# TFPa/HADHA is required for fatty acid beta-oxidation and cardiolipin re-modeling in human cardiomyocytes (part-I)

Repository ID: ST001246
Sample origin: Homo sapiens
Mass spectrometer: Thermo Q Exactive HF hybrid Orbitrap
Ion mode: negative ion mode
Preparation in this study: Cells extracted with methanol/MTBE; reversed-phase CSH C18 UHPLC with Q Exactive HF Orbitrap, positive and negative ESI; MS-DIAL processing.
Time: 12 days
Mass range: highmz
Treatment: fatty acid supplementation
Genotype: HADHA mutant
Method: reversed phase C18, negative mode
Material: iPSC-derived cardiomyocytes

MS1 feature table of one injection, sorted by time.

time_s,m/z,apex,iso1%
547,1475.7749,2.8e4,116
547,1516.9901,3.5e4,-
547,1527.9278,3.1e4,151
548,1708.9912,3.0e4,77
548,1685.9440,2.3e4,-
548,1611.9652,3.8e4,-
548,1701.9613,3.6e4,-
548,1494.9717,2.6e4,-
548,1640.0049,1.5e5,-
548,1579.9828,1.1e5,79
548,1573.9611,7.4e4,80
548,1655.9626,4.9e4,-
548,1476.2133,4.0e4,-
548,1657.9666,4.0e4,-
548,1569.9851,3.8e4,-
548,1454.7382,3.7e4,-
548,1520.9669,2.5e4,-
548,1716.9915,2.3e4,-
549,1575.9124,3.0e4,132
549,1596.9482,3.2e4,-
549,1455.8459,2.6e4,-
549,1724.9699,2.6e4,-
549,1562.9732,1.6e5,-
549,1662.9868,4.2e4,-
549,1528.0133,3.3e4,-
549,1486.4956,2.5e4,133
549,1488.0076,2.4e4,-
549,1590.9790,2.3e4,-
549,1743.9761,2.2e4,-
549,1709.9852,2.2e4,-
550,1642.9816,6.8e4,92
550,1663.9789,2.8e4,-
550,1603.9444,2.2e4,-
550,1563.9779,7.2e4,-
550,1655.9654,2.9e4,-
550,1725.9716,2.7e4,-
550,1565.0024,7.9e4,72
550,1578.0020,7.6e4,99
550,1666.0089,6.3e4,-
550,1606.0034,4.4e4,-
